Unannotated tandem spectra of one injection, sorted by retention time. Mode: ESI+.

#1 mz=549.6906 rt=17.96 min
198.973 32
219.145 56
237.177 100
239.162 47
251.117 31
298.186 41
310.087 35
337.941 29
343.134 71
353.959 30
389.053 27
425.208 42
435.366 43
452.141 31
466.107 33
471.367 33
477.282 55
480.279 48
490.585 39
505.340 27
506.089 34
507.256 36
508.357 43
509.515 27
525.742 31
528.487 31
528.724 29
530.271 37
531.249 30
532.071 29
532.927 54
533.517 59
538.397 27
539.302 41
542.540 31
544.813 28

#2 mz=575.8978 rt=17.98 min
170.098 21
237.153 34
239.052 18
265.165 100
276.241 17
277.173 24
281.234 28
293.226 25
295.146 28
313.233 17
319.183 26
321.255 16
395.154 15
405.254 21
413.282 18
415.312 21
455.253 17
456.053 15
477.928 16
499.740 15
501.408 20
507.616 15
529.268 18
539.387 17
549.341 20
551.226 16
551.556 15
553.170 34
555.985 20
556.283 15
557.242 25
558.406 16
558.599 20
559.308 20
571.959 23
574.238 38

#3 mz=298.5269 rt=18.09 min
121.116 9
125.022 9
170.960 8
179.959 9
197.990 14
203.053 7
207.147 6
213.084 9
214.209 13
226.835 10
233.274 13
238.991 7
243.085 8
245.104 10
250.867 22
252.213 19
255.741 8
261.235 42
263.084 6
266.147 12
276.803 7
279.158 100
280.004 20
280.236 21
281.051 10
282.022 7
296.227 14

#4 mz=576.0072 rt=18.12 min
237.214 41
263.243 21
265.219 100
270.241 24
319.305 44
399.928 20
401.279 39
410.835 25
428.217 30
447.338 37
456.243 25
494.096 34
495.259 44
501.383 50
519.515 21
528.882 26
529.078 33
530.432 21
534.924 23
535.420 21
537.397 23
538.996 21
544.747 20
549.836 28
552.508 41
552.957 63
553.581 24
554.400 22
554.974 20
555.428 25
556.199 45
557.423 61
558.293 29
559.158 44
560.397 30
574.494 21

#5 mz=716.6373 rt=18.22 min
575.489 100
575.724 11
576.466 42

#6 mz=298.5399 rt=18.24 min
129.897 5
134.990 4
137.147 7
158.918 4
199.988 8
203.147 10
203.834 6
216.928 5
233.241 6
238.008 4
239.298 4
241.147 9
249.835 4
256.928 4
261.059 9
261.199 5
262.765 10
263.089 9
270.115 5
274.213 8
275.741 12
276.242 5
279.209 100
280.108 18
281.017 13
281.277 6
284.764 11

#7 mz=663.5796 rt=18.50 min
311.201 3
336.102 5
338.256 3
449.805 3
495.254 12
496.213 5
523.476 12
524.417 3
543.339 100
544.335 30
545.353 6
551.277 28
552.249 15
563.623 3
570.886 3
582.137 3
583.309 3
586.055 3
597.577 6
602.897 3
603.739 4
607.301 37
608.120 6
608.373 9
609.611 3
615.739 3
617.807 4
618.508 4
624.117 4
636.173 3
637.990 3
638.884 3
639.526 8
647.383 5
648.491 4
648.747 4

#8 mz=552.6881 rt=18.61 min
328.899 7
359.882 19
361.850 100
362.830 7
453.172 13
455.185 20
471.205 12
472.070 13
473.143 7
474.949 10
480.254 7
488.371 12
489.671 14
490.400 23
490.928 12
491.333 19
491.561 15
492.391 11
492.828 13
493.016 12
493.653 8
495.250 13
497.300 11
500.654 8
507.138 27
508.102 13
511.794 8
514.827 7
522.639 7
522.895 8
523.391 14
523.869 15
524.849 10
531.160 8
544.703 13
550.769 12

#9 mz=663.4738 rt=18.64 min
495.138 11
496.146 8
499.291 4
523.465 11
538.256 3
543.359 100
544.358 20
545.292 5
549.279 6
551.215 28
551.400 7
552.342 10
564.556 4
564.831 4
569.791 4
595.034 5
602.860 5
607.321 43
608.297 18
614.265 6
615.835 4
616.193 4
616.490 4
617.099 4
617.505 12
618.025 4
618.751 4
621.803 4
628.584 3
634.859 3
638.611 4
642.959 4
644.143 4
647.422 4
649.249 4
661.969 3

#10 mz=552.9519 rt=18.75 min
239.272 10
361.846 100
362.839 10
449.470 9
453.155 27
454.187 12
455.035 11
473.074 10
473.387 13
489.782 11
490.425 14
490.992 9
491.555 9
492.240 15
492.534 11
492.832 11
493.306 20
493.578 17
494.253 9
494.747 11
495.403 9
495.847 11
496.847 9
498.694 13
501.443 9
507.214 14
508.000 10
512.585 9
520.158 10
523.086 10
523.569 25
529.330 9
529.773 12
533.540 11
542.595 10
543.492 13

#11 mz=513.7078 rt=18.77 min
422.708 18
434.209 66
453.029 19
455.214 100
467.865 22
472.735 19
473.677 20
475.824 18
476.382 28
477.126 21
484.722 24
485.212 32
485.380 17
485.882 20
486.151 27
486.830 30
487.488 35
487.814 25
488.679 26
489.586 19
491.011 21
491.448 22
491.872 65
492.208 29
492.864 30
493.928 36
494.450 29
495.303 49
496.947 20
503.274 19
505.722 28
506.303 37
508.194 18
508.753 29
509.069 27
511.228 24

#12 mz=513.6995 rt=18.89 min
452.955 44
455.235 41
466.817 52
468.213 43
471.267 51
473.837 48
474.064 58
482.752 43
483.271 49
484.213 42
484.702 38
485.671 59
486.070 61
486.519 70
487.160 46
487.416 58
488.103 58
489.670 54
490.179 50
490.781 61
491.117 71
492.355 48
493.429 100
494.116 46
494.413 59
494.960 48
495.920 51
504.030 54
504.434 56
504.797 98
505.261 50
506.022 38
507.528 60
507.925 46
509.493 84
510.914 46

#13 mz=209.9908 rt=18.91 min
151.146 9
151.990 8
153.017 5
165.959 11
189.022 12
190.928 28
191.202 25
193.146 11
193.833 5
194.870 4
207.978 100

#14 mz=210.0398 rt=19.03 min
121.053 43
132.959 18
149.085 21
166.958 7
175.053 55
180.177 23
180.897 40
181.227 7
189.850 86
190.900 40
191.112 30
207.993 100

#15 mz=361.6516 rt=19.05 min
148.928 35
177.135 3
179.021 13
218.865 34
231.209 51
234.116 65
250.040 35
259.052 21
261.895 14
265.991 41
270.053 65
280.869 19
290.021 20
291.896 20
301.990 27
302.928 69
305.085 18
320.991 58
322.053 41
331.179 19
332.768 6
333.866 42
335.131 45
337.399 95
342.256 100
342.872 16
345.897 30
359.895 18

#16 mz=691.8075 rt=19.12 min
242.023 9
256.170 25
329.098 37
338.273 10
355.147 16
424.115 11
451.335 14
455.168 9
498.241 12
506.209 15
527.209 14
544.303 10
548.647 12
549.425 18
555.188 23
563.696 43
564.145 35
567.202 40
568.206 11
615.152 20
626.355 14
634.720 89
635.258 100
635.724 20
637.188 10
645.366 9
668.303 14
669.686 12
674.180 14
677.265 19
682.268 82
682.817 43
683.234 14
687.116 10

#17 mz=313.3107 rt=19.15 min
109.046 18
109.909 14
111.960 8
117.102 10
121.091 6
123.082 13
125.113 18
137.052 30
149.116 8
150.991 6
167.113 17
173.209 17
187.086 7
191.053 12
213.146 6
216.209 7
223.210 9
235.147 12
237.178 5
247.197 62
248.177 11
252.271 10
255.960 9
256.186 7
257.204 13
258.248 5
265.192 100
266.258 15
267.116 11
270.772 5
279.200 20
283.897 5
294.016 7
295.116 13
299.803 18
306.059 6

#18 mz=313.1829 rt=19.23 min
103.084 11
108.998 5
111.146 17
117.116 9
123.035 27
135.106 47
147.113 6
150.996 13
163.089 10
164.115 13
168.052 4
185.084 7
199.115 3
213.147 12
215.272 17
222.169 12
223.240 7
227.115 7
238.084 4
239.178 11
245.240 6
248.177 18
253.019 15
255.178 5
257.286 18
265.264 100
266.136 6
276.803 13
277.095 13
280.082 7
280.960 12
285.115 5
293.159 8
296.837 9
299.053 6
302.709 5

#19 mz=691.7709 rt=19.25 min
283.022 52
355.148 19
442.088 62
442.246 13
453.842 58
468.304 65
473.928 52
486.240 21
504.882 22
520.339 24
535.365 24
540.834 52
549.314 71
549.562 5
550.385 42
567.147 23
570.274 32
593.583 13
597.835 68
601.772 31
610.016 7
616.349 12
626.303 53
633.530 10
634.550 20
634.776 47
635.261 100
646.471 85
647.840 15
648.210 23
668.595 16
673.147 50
677.803 95
679.709 39
681.459 92

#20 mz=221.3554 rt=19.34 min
111.088 62
121.022 80
133.021 20
151.114 18
156.084 78
159.178 32
161.022 52
165.093 15
191.958 14
200.991 100
201.928 32
202.869 36
204.897 49

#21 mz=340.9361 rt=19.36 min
109.050 43
123.114 23
125.147 26
138.120 26
151.116 28
164.900 37
179.178 40
187.178 61
221.123 59
223.022 28
231.987 42
236.807 63
238.084 39
247.071 48
247.275 51
251.174 28
253.834 43
269.115 63
270.180 28
275.804 36
276.934 88
278.241 48
283.178 38
293.716 74
294.804 32
298.272 24
311.740 24
321.086 46
321.926 65
322.177 52
323.119 36
339.363 100

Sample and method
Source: Fungi
MS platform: amaZon X
Preparation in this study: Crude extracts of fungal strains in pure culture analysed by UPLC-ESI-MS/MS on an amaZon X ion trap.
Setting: root endosphere isolate
Method: UPLC-ESI-MS/MS, amaZon X
Material: crude extract of pure fungal culture
Data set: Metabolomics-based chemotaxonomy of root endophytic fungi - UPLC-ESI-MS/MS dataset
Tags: Endophytes, Fungi
Accession: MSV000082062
